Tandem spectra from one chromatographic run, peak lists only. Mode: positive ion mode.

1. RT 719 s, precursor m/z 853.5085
peakList = [(158.9417, 4), (158.9681, 8), (226.9514, 28), (243.9474, 6), (270.9773, 4), (280.2966, 4), (292.2924, 7), (308.9492, 5), (349.1291, 10), (349.1988, 67), (350.2014, 14), (430.9169, 5), (716.6552, 6), (717.5393, 100), (718.4130, 8), (718.5339, 43), (719.4919, 6), (719.5453, 18), (849.7098, 5), (850.6902, 11), (851.6473, 8), (851.6923, 6)]

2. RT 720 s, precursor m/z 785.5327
peakList = [(158.9657, 9), (185.9978, 6), (200.9542, 8), (226.9514, 41), (243.9411, 25), (270.9840, 9), (308.8663, 8), (349.1995, 100), (350.2100, 15), (351.1863, 7), (645.4653, 13), (714.6262, 7), (716.6487, 13), (717.5494, 62), (717.6264, 12), (718.3930, 6), (718.4249, 9), (718.5561, 35), (719.5247, 13), (719.5617, 14), (720.6463, 6), (743.5086, 6)]

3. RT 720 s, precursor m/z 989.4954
peakList = [(158.9564, 16), (226.9494, 100), (227.9487, 5), (243.9471, 6), (294.9385, 12), (349.1334, 8), (349.1937, 27), (350.2105, 6), (379.9125, 5), (404.9143, 5), (430.8762, 6), (430.9155, 7), (443.9856, 5), (447.9104, 6), (488.8731, 5), (583.8795, 5), (717.4137, 7), (717.5416, 50), (718.5431, 31), (719.5479, 11), (850.6471, 5), (851.6870, 5)]

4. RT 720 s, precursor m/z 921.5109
peakList = [(158.9659, 48), (200.9551, 5), (226.9505, 100), (243.9152, 6), (243.9438, 12), (294.9479, 10), (349.2018, 23), (350.2061, 5), (362.9301, 20), (379.9226, 6), (430.8739, 6), (430.9163, 6), (498.8655, 7), (515.9156, 6), (601.9515, 5), (717.5518, 48), (718.4879, 6), (718.5624, 19), (719.5539, 9), (850.6703, 6), (851.6611, 6), (852.7029, 6)]

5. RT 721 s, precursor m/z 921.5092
peakList = [(158.9344, 13), (158.9638, 68), (226.8860, 6), (226.9511, 100), (243.9462, 8), (270.9788, 5), (311.9319, 6), (349.1964, 25), (350.2052, 8), (362.9025, 7), (362.9323, 9), (379.9121, 5), (430.9315, 5), (447.8877, 8), (717.4296, 5), (717.5411, 47), (718.4774, 7), (718.5431, 24), (719.5323, 7), (850.6959, 12), (851.6212, 5), (851.6922, 7)]

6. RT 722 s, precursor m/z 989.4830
peakList = [(158.9637, 12), (175.9574, 8), (226.9478, 100), (294.9370, 11), (294.9736, 6), (310.9128, 6), (311.0054, 6), (312.0249, 6), (349.2009, 19), (350.2080, 10), (362.9194, 10), (379.9138, 9), (430.8727, 8), (430.9172, 11), (447.9046, 11), (498.9046, 7), (717.4420, 8), (717.5410, 43), (718.4425, 8), (718.5325, 14), (850.7047, 10), (851.6549, 8)]

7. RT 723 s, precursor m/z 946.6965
peakList = [(135.0007, 14), (158.9640, 18), (200.9549, 19), (216.9164, 8), (226.9459, 59), (270.9803, 9), (294.9456, 10), (336.9067, 7), (336.9363, 19), (362.9225, 7), (404.8914, 7), (404.9240, 12), (430.8944, 10), (684.6307, 7), (878.5200, 8), (878.7102, 100), (879.6707, 32), (879.7190, 45), (880.6286, 16), (880.6935, 24), (881.7292, 16), (882.6903, 9)]

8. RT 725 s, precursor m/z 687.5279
peakList = [(107.9612, 3), (158.9651, 2), (200.9483, 3), (226.9512, 7), (243.9373, 2), (281.0014, 3), (319.0940, 5), (319.1838, 100), (320.1361, 3), (320.1868, 16), (369.3499, 3), (684.6244, 12), (685.3412, 4), (685.4338, 27), (685.5702, 6), (685.6334, 11), (687.5349, 37)]

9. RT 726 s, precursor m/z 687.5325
peakList = [(158.9644, 4), (184.0716, 6), (200.9614, 3), (213.0147, 3), (216.9100, 3), (216.9892, 4), (226.9484, 10), (243.9364, 3), (260.9475, 4), (276.9518, 3), (318.1808, 4), (319.1863, 100), (320.1144, 3), (320.1496, 4), (320.1840, 13), (336.9261, 4), (416.9810, 4), (476.8117, 3), (684.6274, 9), (685.2241, 4), (685.4340, 39), (685.6182, 5)]

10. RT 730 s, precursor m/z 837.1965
peakList = [(146.9805, 4), (158.9651, 10), (167.0557, 3), (200.9495, 3), (226.9498, 52), (239.0891, 4), (240.0939, 4), (294.9322, 5), (300.0645, 4), (355.0678, 9), (356.0662, 3), (362.9233, 15), (369.3123, 5), (374.0735, 4), (430.9114, 10), (652.5968, 5), (700.4994, 6), (776.5387, 3), (834.4979, 9), (835.6240, 4), (835.6681, 7), (837.1962, 100)]

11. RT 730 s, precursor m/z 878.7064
peakList = [(146.9822, 15), (158.9647, 11), (184.0730, 38), (200.9505, 38), (216.9167, 8), (226.9527, 22), (243.9457, 7), (270.9745, 8), (310.3144, 8), (336.9186, 16), (362.9199, 9), (404.9086, 13), (472.9037, 7), (493.2697, 12), (560.2627, 7), (577.5172, 7), (695.6630, 8), (808.4805, 18), (809.4956, 11), (815.5098, 10), (876.6981, 9), (878.7006, 100)]

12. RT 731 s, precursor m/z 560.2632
peakList = [(158.9575, 2), (200.9526, 3), (203.9156, 1), (221.9236, 2), (222.0839, 1), (226.9510, 2), (284.9579, 1), (289.9138, 2), (290.9124, 1), (512.3484, 1), (558.0742, 1), (558.2327, 4), (560.2607, 100)]

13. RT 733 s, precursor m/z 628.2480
peakList = [(158.9639, 11), (216.9227, 13), (218.9215, 7), (226.9503, 26), (227.9426, 3), (352.9000, 2), (560.2634, 100), (561.2666, 37), (562.2646, 8), (563.2465, 3)]

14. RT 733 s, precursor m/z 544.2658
peakList = [(134.9857, 2), (135.0028, 2), (149.9926, 2), (158.9619, 5), (185.0796, 2), (200.9020, 2), (200.9514, 20), (201.9334, 2), (216.9207, 11), (226.9491, 6), (295.8615, 2), (342.8473, 2), (389.8475, 1), (485.2574, 3), (542.2250, 2), (542.2493, 4), (544.2651, 100)]

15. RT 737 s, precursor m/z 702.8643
peakList = [(158.9634, 18), (184.0731, 18), (226.9506, 100), (227.9554, 4), (294.9383, 3), (362.9237, 9), (430.9145, 7)]

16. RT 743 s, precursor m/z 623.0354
peakList = [(204.9660, 7), (289.9433, 11), (291.9368, 7), (292.9206, 7), (329.9483, 5), (331.9512, 13), (349.9561, 7), (351.9557, 14), (393.9732, 25), (413.9789, 15), (415.9735, 13), (455.9801, 13), (457.9842, 7), (475.9938, 25), (477.9864, 34), (539.9116, 6), (540.0080, 100), (540.9755, 6), (541.0187, 9), (558.0158, 28), (602.0158, 5), (623.0280, 83)]

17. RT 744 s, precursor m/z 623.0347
peakList = [(287.9453, 5), (289.9428, 12), (290.9315, 7), (291.9366, 8), (309.9483, 7), (311.9404, 6), (331.9535, 14), (333.9402, 7), (351.9517, 10), (353.9589, 6), (393.9707, 28), (395.9666, 6), (413.9745, 19), (415.9735, 11), (455.9881, 17), (475.9958, 27), (477.9887, 37), (539.8852, 5), (540.0074, 90), (541.0198, 15), (558.0170, 41), (623.0323, 100)]

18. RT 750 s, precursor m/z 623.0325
peakList = [(269.9355, 6), (289.9474, 7), (290.9337, 5), (291.9422, 5), (329.9549, 4), (331.9562, 11), (351.9590, 10), (353.9512, 5), (373.9727, 5), (393.9683, 23), (413.9772, 19), (415.9734, 16), (455.9828, 17), (457.9830, 9), (475.9915, 21), (477.9914, 41), (478.9836, 6), (540.0049, 100), (541.0035, 12), (558.0117, 33), (559.0165, 5), (623.0306, 81)]

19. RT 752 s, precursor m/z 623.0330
peakList = [(204.9689, 4), (287.9468, 5), (289.9434, 8), (331.9537, 13), (351.9618, 12), (353.9572, 6), (373.9644, 4), (393.9679, 22), (395.9683, 6), (411.9786, 5), (413.9739, 15), (415.9709, 15), (455.9855, 21), (457.9795, 8), (475.9943, 25), (477.9893, 41), (478.9769, 6), (540.0057, 100), (541.0111, 11), (558.0172, 27), (559.0220, 4), (623.0303, 81)]

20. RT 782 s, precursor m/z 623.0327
peakList = [(125.9916, 6), (204.9755, 4), (269.9389, 5), (287.9459, 5), (289.9410, 7), (290.9277, 6), (329.9591, 5), (331.9525, 13), (351.9597, 11), (373.9626, 5), (393.9698, 25), (413.9754, 16), (415.9714, 15), (455.9867, 19), (457.9796, 6), (475.9924, 26), (477.9858, 36), (540.0060, 100), (541.0113, 13), (558.0170, 40), (559.0205, 5), (623.0317, 87)]

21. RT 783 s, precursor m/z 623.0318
peakList = [(289.9418, 7), (291.9339, 5), (331.9491, 12), (351.9558, 11), (352.9439, 5), (353.9543, 4), (373.9620, 6), (393.9707, 22), (395.9692, 4), (413.9753, 17), (415.9691, 14), (416.9624, 4), (455.9862, 22), (457.9816, 5), (475.9931, 26), (477.9904, 40), (478.9861, 6), (540.0062, 100), (541.0112, 12), (558.0193, 33), (559.0237, 4), (623.0313, 88)]

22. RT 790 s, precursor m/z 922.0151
peakList = [(301.1433, 22), (413.2485, 5), (462.8003, 4), (616.7523, 4), (678.0045, 5), (729.7480, 4), (922.0140, 100)]

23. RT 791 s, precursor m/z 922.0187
peakList = [(301.1427, 14), (302.1376, 5), (302.1586, 5), (303.1426, 5), (922.0182, 100)]

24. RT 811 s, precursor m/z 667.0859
peakList = [(167.9685, 5), (353.1729, 6), (540.0059, 17), (558.0117, 5), (622.0332, 100), (622.9827, 18)]

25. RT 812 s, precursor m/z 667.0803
peakList = [(202.9823, 5), (427.8025, 6), (455.9873, 6), (477.9841, 10), (495.9986, 8), (516.8906, 5), (540.0042, 10), (540.0422, 7), (602.0101, 7), (621.8970, 15), (622.0262, 100), (623.0287, 16)]

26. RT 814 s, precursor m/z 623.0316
peakList = [(289.9412, 9), (291.9364, 5), (331.9522, 9), (349.9683, 5), (351.9589, 6), (353.9523, 6), (373.9645, 5), (393.9683, 23), (395.9636, 4), (413.9765, 13), (415.9709, 14), (455.9864, 22), (457.9825, 7), (475.9915, 25), (476.9901, 4), (477.9884, 43), (478.9785, 4), (540.0052, 100), (541.0103, 12), (558.0172, 36), (559.0148, 5), (623.0328, 84)]

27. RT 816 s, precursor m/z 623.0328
peakList = [(287.9433, 5), (289.9447, 10), (291.9367, 4), (331.9504, 12), (333.9547, 4), (351.9608, 10), (353.9573, 4), (373.9608, 4), (391.9721, 4), (393.9697, 24), (395.9634, 5), (413.9737, 14), (415.9718, 17), (455.9889, 23), (457.9860, 7), (475.9976, 25), (477.9905, 42), (478.9832, 4), (540.0056, 100), (541.0087, 14), (558.0175, 31), (623.0319, 88)]

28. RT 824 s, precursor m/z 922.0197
peakList = [(263.0070, 5), (278.9467, 4), (301.1417, 10), (644.0164, 6), (677.9752, 6), (789.9718, 4), (790.0127, 5), (922.0236, 100)]

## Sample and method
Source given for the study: animalia
Instrument: maXis
Preparation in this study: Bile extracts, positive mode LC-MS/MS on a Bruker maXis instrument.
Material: bile
Method: positive mode LC-MS/MS, maXis
Dataset: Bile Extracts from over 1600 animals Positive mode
